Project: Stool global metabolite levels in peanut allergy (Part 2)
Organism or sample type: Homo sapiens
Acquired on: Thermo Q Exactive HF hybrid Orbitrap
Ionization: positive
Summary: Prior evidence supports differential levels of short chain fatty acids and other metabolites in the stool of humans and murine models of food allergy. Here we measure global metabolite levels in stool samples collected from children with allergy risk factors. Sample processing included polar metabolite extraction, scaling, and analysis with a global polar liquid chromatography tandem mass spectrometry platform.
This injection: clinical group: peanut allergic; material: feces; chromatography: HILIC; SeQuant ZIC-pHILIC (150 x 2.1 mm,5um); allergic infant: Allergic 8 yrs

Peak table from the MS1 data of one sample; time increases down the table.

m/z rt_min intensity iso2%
174.0875 9.46 2.2e5 -
70.6894 9.46 1.7e5 -
116.1161 9.48 6.8e5 -
146.0863 9.48 4.5e5 -
146.1502 9.48 4.3e5 -
362.1695 9.48 4.2e5 -
360.2034 9.48 3.7e5 -
196.0604 9.48 3.3e5 -
285.1572 9.48 3.3e5 -
312.1623 9.48 3.3e5 -
355.1992 9.48 2.9e5 -
204.0969 9.48 2.8e5 -
237.1486 9.48 2.7e5 -
178.1074 9.48 2.6e5 -
327.1563 9.48 2.5e5 -
199.0964 9.48 2.2e5 -
214.1195 9.51 4.6e5 -
114.0919 9.51 4.3e5 -
86.0969 9.51 3.0e5 -
209.1174 9.51 2.1e5 -
216.1355 9.51 1.6e5 -
346.2072 9.51 1.5e5 -
212.0906 9.51 1.2e5 -
227.1270 9.54 7.1e5 -
248.1505 9.54 4.9e5 -
214.1182 9.54 4.7e5 -
182.1252 9.54 4.6e5 -
314.2091 9.54 4.1e5 -
360.1998 9.54 3.8e5 -
121.0815 9.54 3.4e5 -
204.0989 9.54 3.3e5 -
362.1725 9.54 2.6e5 -
243.1440 9.54 2.4e5 -
313.1495 9.54 1.9e5 -
230.1379 9.54 1.7e5 -
270.1518 9.57 5.1e5 -
210.0760 9.57 3.5e5 -
343.1966 9.57 3.2e5 -
327.1580 9.57 2.3e5 -
355.1849 9.57 2.3e5 -
